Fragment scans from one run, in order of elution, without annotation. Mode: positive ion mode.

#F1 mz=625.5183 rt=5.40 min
         m/z  intensidade
=========================
    119.0859            2
    165.0882            5
    191.1088            2
    339.2921           11
    401.3438            3
    413.2655            9
    429.3710           94
    470.3709            2
    478.3860           12
    505.4038           25
    505.4494            4
    625.5178          100

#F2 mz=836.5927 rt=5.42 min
         m/z  intensidade
=========================
    184.0731           24
    651.5287           10
    728.5230            3
    754.5378           14
    778.5274            7
    804.5551          100

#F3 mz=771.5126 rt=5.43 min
         m/z  intensidade
=========================
    184.0731           30
    599.4987           12
    721.5792           26
    730.5394          100

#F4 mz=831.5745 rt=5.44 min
         m/z  intensidade
=========================
    313.2729            8
    599.5041          100
    601.5117            2
    645.4886            9
    647.4946            8
    730.5403            4
    771.5165            9
    786.5087           12
    788.5293           21

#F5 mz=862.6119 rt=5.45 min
         m/z  intensidade
=========================
    184.0727           23
    599.5034           17
    602.5251            3
    677.5405            9
    786.5040            3
    788.5408            3
    804.5514           26
    854.5684           82
    855.5720          100

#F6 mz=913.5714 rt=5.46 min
         m/z  intensidade
=========================
    184.0726           30
    550.3295            3
    568.3376            3
    726.5504            9
    727.5477            8
    728.5597           35
    878.5695          100
    913.5701           49

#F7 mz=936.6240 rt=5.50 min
         m/z  intensidade
=========================
    184.0728           11
    878.5676          100
    936.6212           29

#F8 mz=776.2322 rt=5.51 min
         m/z  intensidade
=========================
    184.0730           44
    223.0637            6
    285.0091            4
    297.0823            7
    299.0620           12
    355.0710           32
    359.0282            9
    371.1007           41
    429.0888           16
    445.1181           22
    503.1088           15
    692.5219           95
    741.1888           12
    776.2301          100

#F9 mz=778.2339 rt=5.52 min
         m/z  intensidade
=========================
    184.0721           23
    223.0638            9
    299.0630           25
    355.0685           51
    359.0273           18
    371.0985           60
    373.0960           15
    429.0919           23
    445.1206           27
    503.1106           17
    692.5217           73
    741.1993           14
    776.2319          100
    778.2296           68

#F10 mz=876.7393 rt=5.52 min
         m/z  intensidade
=========================
    184.0721            4
    429.0948            4
    599.5012            8
    615.5225            5
    675.5300          100
    692.4984            4
    692.5350            7
    743.2178            4
    776.2123            7
    776.2464           15
    778.2359           19
    778.5460           16
    843.4736            9
    860.5452           84

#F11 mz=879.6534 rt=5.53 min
         m/z  intensidade
=========================
     86.0969            3
    124.9997            7
    184.0723          100
    184.9598            4
    185.0744           33
    550.3262            3
    551.3304            5
    568.3390            4
    569.3404            6
    675.5386            4
    696.5031            2
    860.5482            4
    876.5516            3
    876.7688           32

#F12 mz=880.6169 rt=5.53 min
         m/z  intensidade
=========================
    124.9999            3
    184.0728          100
    185.0755           39
    186.0773           14
    569.3398            3
    695.5037           20
    877.7681           15

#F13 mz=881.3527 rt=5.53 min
         m/z  intensidade
=========================
    184.0729          100
    185.0762           33
    186.0771           18
    695.5017            6
    696.5068           20
    878.7697            7

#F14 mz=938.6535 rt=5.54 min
         m/z  intensidade
=========================
    184.0729            8
    717.4860           12
    753.5710            5
    841.4725           12
    857.4498            7
    879.5701           11
    880.5749          100
    900.5527           44
    916.5259           27

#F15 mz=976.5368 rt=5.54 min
         m/z  intensidade
=========================
    184.0724            9
    717.4865            4
    753.5746            5
    841.4759            2
    857.4548            3
    879.5731           10
    880.5786          100
    900.5505           20
    916.5239           11
    938.6178           25
    976.5342           21

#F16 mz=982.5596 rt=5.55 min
         m/z  intensidade
=========================
    550.3275            2
    717.4836            6
    753.5721            6
    841.4797            7
    857.4551            2
    879.5753            9
    880.5757          100
    900.5448           40
    916.5255           15
    938.6235           23
    976.5350           45
    982.5546           24

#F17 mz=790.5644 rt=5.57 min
         m/z  intensidade
=========================
    184.0735            2
    595.4690           49
    601.5192          100
    732.5407            6
    736.4928           50
    773.5314           11
    790.5534           38

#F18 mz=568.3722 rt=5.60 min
         m/z  intensidade
=========================
    203.1280            3
    327.0775            6
    383.1403           16
    427.3788            2
    439.2023           48
    495.2654           40
    551.3271          100

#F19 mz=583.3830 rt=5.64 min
         m/z  intensidade
=========================
    163.1165            2
    203.1492            5
    219.1724          100
    327.0744           24
    383.1417           37
    439.2031           74
    495.2630           56
    551.3243           65
    551.3636            7
    551.4831           10
    551.5452            2
    583.3837           39

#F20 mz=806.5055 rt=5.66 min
         m/z  intensidade
=========================
    184.0729           50
    185.0759            6
    186.0776            3
    219.1724            2
    220.1766            4
    221.1804            2
    370.1720            2
    588.3375            2
    780.5516          100

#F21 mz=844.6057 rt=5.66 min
         m/z  intensidade
=========================
     59.0633           10
    184.0729            3
    637.5099            2
    780.5508           11
    806.4604            2
    806.5489          100
    822.4797           87

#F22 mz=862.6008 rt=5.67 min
         m/z  intensidade
=========================
    184.0723            2
    677.5472            3
    695.5023            3
    717.4833           36
    735.4937            2
    804.5485           11
    806.5098            2
    806.5599            3
    815.4600           14
    822.4797            3
    844.5784           11
    858.5026          100

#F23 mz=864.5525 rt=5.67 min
         m/z  intensidade
=========================
    184.0732            5
    677.5396            5
    695.5027            5
    717.4786           33
    721.5175            3
    804.5482           25
    806.5621            8
    815.4594           12
    822.4780            2
    844.5780            5
    858.5026          100
    862.5609           10
    862.6369            2
    864.5590           10

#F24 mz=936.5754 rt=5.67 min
         m/z  intensidade
=========================
    677.5468            3
    695.4974            4
    717.4853           13
    751.5624           89
    804.5488           10
    806.5606            5
    815.4551            5
    844.5906            3
    858.5023           41
    862.5495            6
    864.5632            6
    876.4709            3
    878.5630           15
    936.5718          100

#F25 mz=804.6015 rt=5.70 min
         m/z  intensidade
=========================
    184.0732           72
    219.1738           17
    220.1774           20
    221.1803            8
    577.5233            2
    621.4835            7
    756.5519            3
    762.5040            7
    787.5291            9
    792.5524          100
    801.9872            2

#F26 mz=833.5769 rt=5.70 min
         m/z  intensidade
=========================
    184.0733           24
    219.1747            5
    220.1789            5
    221.1792            2
    792.5510            9
    804.5527          100
    833.5764           37

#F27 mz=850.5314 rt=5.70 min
         m/z  intensidade
=========================
    184.0736           17
    185.0769            4
    186.0774            2
    695.4998            5
    792.5499           27
    804.5515          100
    833.5779           74

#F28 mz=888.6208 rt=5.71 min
         m/z  intensidade
=========================
    184.0731           23
    695.5062            3
    703.5566            5
    830.5665           66
    880.5824          100
    888.6083           21

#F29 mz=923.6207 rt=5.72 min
         m/z  intensidade
=========================
    184.0737            8
    695.5007            4
    703.5550           10
    830.5679          100
    836.5184            6
    880.5771           45
    888.6094           26
    923.6184            3

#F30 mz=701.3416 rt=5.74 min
         m/z  intensidade
=========================
    177.1160            3
    184.0729          100
    683.5782            4
    684.4807            2
    684.5090            4

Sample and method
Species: Mus musculus
Time: 1 year old
Sex: female
Material: retinal tissue
Method: QTOF positive mode
Study: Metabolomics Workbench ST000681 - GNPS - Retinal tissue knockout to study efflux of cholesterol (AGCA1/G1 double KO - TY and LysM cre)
